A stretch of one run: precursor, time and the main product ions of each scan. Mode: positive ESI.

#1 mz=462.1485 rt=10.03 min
341.009 18
341.014 14
341.022 14
429.084 23
429.090 18
429.096 27
445.108 68
445.114 50
445.126 77
445.132 64
462.143 100

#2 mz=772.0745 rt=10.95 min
760.576 47
760.596 44
761.582 63
761.590 48
761.601 32
772.067 100
772.079 85

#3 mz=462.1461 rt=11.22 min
341.008 23
429.080 23
429.086 27
429.094 32
429.100 18
445.116 72
445.125 95
462.144 100
462.150 77

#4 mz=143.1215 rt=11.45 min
83.002 39
84.080 61
84.082 100
101.010 61
101.108 100
102.093 61

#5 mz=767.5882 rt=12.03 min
298.965 5
747.601 11
767.585 61
767.597 100

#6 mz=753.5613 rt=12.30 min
118.116 3
392.293 7
612.535 7
753.551 68
753.559 100
753.566 64

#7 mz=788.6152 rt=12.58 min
184.070 3
754.556 6
788.604 97
788.623 100

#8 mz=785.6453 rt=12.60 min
184.070 12
723.904 6
725.840 6
725.901 6
741.896 6
741.985 6
750.646 6
785.648 87
785.656 100

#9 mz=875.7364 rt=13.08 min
788.577 21
788.585 53
788.597 100
788.605 63
788.617 100
788.633 47
788.641 42
875.723 68
875.732 42
875.748 21

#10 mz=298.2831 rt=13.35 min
135.114 11
206.189 11
248.236 17
248.249 22
256.964 11
256.989 5
263.056 5
265.249 5
266.249 33
266.255 28
280.142 5
281.158 11
298.279 100
298.286 100

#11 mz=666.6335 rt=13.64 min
311.289 3
622.798 3
666.627 100
666.635 79

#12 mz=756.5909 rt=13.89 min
59.065 5
756.584 78
756.595 100

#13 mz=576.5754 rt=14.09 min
59.061 5
264.265 10
364.174 5
428.319 5
441.311 5
493.142 5
516.925 5
518.423 5
558.557 10
576.575 100

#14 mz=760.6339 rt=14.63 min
463.384 5
543.437 5
743.622 5
758.280 5
760.632 81
760.640 100

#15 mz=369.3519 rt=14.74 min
135.114 13
215.183 9
369.347 100

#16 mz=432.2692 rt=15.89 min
154.113 10
154.117 20
301.131 10
373.967 10
415.267 10
432.269 100

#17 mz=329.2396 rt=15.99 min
98.982 38
174.992 46
174.998 23
176.987 23
251.006 31
252.990 31
252.999 46
329.239 100

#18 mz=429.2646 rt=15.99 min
59.064 50
165.087 38
429.266 100

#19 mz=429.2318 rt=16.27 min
59.064 38
429.228 100

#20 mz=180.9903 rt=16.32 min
122.968 45
122.971 55
122.982 45
139.993 55
139.996 100
163.971 66
163.996 66
180.990 89

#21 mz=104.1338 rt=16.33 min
58.075 5
61.047 5
61.051 5
61.093 5
62.023 5
62.048 5
62.052 11
62.067 5
62.087 5
62.093 5
72.080 5
72.089 11
104.131 55
104.134 100

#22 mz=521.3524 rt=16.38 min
59.066 9
463.281 29
463.290 76
463.299 100
463.305 67
521.349 24
521.358 52

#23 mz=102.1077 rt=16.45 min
58.066 22
58.070 22
60.048 100
60.085 70
74.096 42
74.099 40
74.101 41

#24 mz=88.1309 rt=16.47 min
88.112 45
88.113 94
88.114 100
88.116 47
88.117 15

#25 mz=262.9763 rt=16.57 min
104.991 50
132.136 62
202.976 24
262.974 100

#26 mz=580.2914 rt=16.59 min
301.128 37
301.133 58
301.141 100
302.137 63
302.142 74
302.149 69
580.292 63
580.299 79

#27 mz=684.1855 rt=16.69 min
341.019 7
429.082 7
684.179 48
684.186 55
684.193 100

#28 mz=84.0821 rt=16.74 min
84.041 7
84.047 7
84.078 100
84.081 97
84.083 69
84.086 42

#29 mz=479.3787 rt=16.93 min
59.062 10
88.107 10
88.113 52
88.116 31
88.118 16
89.113 10
479.384 100

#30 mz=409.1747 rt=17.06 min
244.948 16
351.167 25
392.279 16
392.305 16
409.175 100

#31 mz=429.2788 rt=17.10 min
59.062 19
59.066 12
173.036 12
264.957 12
368.979 12
371.161 25
429.282 100

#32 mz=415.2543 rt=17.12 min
59.063 12
288.980 12
327.032 12
357.144 12
371.020 12
415.250 44
415.259 100

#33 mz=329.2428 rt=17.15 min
98.983 16
174.987 16
174.993 31
176.991 16
250.997 37
252.989 16
252.996 31
329.243 100

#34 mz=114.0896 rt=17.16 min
69.008 5
70.072 5
71.024 5
72.051 5
72.079 5
77.052 5
79.050 5
79.074 5
84.081 5
97.028 5
114.090 100

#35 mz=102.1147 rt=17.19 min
58.068 23
60.047 100
60.084 86
72.079 13
74.098 47
74.100 48

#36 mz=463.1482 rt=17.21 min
179.025 23
342.019 23
430.087 38
446.106 77
446.118 100
446.130 62
446.139 31
463.145 77
463.151 92

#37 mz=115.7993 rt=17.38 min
72.082 6
74.099 100

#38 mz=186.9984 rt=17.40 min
104.988 36
127.956 43
145.097 36
169.965 100
169.970 93
186.995 78
187.001 71

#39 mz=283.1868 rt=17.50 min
89.064 56
133.083 42
177.108 72
179.023 42
179.033 42
213.158 28
222.967 28
283.190 100

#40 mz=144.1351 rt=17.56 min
57.084 6
59.061 11
60.046 24
60.052 35
74.099 11
102.092 29
144.137 100

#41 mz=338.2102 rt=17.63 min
59.064 52
59.085 7
60.064 7
60.070 10
60.074 10
60.088 7
303.310 7
321.320 7
338.212 100

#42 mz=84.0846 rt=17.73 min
82.875 5
84.044 5
84.078 88
84.082 82
84.085 100

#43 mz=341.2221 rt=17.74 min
59.063 40
179.027 20
239.073 20
239.079 40
280.966 20
283.085 20
341.225 100

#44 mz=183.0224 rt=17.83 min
124.971 79
141.989 31
141.994 100
141.998 84
142.001 74
165.991 37
165.995 31
166.004 21
183.021 69
183.025 63

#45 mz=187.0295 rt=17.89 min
104.989 48
104.992 91
104.994 100
105.026 33
105.031 47
105.035 38
169.965 28
187.030 38

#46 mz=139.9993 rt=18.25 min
58.066 8
58.071 8
98.971 57
98.974 100
98.977 74
98.979 70
98.984 22
99.091 9
140.000 17
140.003 22

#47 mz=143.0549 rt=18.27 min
59.068 28
82.999 44
83.003 44
84.081 86
101.005 28
101.014 44
101.105 58
101.108 100
101.113 44
143.059 28

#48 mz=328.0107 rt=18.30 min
59.060 50
174.989 50
175.994 50
252.003 100
279.230 50
283.173 75
283.870 50
311.247 100

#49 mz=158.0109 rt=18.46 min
54.986 3
54.990 7
98.971 42
98.975 87
99.085 4
140.000 7
158.011 100

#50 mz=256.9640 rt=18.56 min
145.133 16
173.123 16
173.133 25
240.151 25
256.964 100

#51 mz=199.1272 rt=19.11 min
84.081 11
98.974 17
111.114 11
157.094 11
157.977 17
158.004 17
158.009 72
158.012 100
158.021 28

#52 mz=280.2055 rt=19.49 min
149.017 48
149.023 70
149.026 58
150.028 100
150.032 58
205.085 33
205.092 24
206.080 21
206.086 39
206.092 39

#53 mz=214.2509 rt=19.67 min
84.080 32
127.084 48
127.092 48
155.080 48
197.125 100
197.129 84
198.059 16

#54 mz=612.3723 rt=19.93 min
222.050 24
281.059 24
355.067 49
357.077 49
415.008 24
416.031 24
417.031 24
462.892 24
488.794 24
490.758 24
579.122 49
612.363 100

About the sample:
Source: Homo sapiens
Preparation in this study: Plasma lipid extraction; UPLC (ACQUITY H-Class) coupled to TripleTOF 5600 mass spectrometer.
Material: plasma
Clinical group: cervical intraepithelial neoplasia grade 1
Title: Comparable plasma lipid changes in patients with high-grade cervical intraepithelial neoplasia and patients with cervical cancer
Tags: Cervical cancer, Lipid metabolism
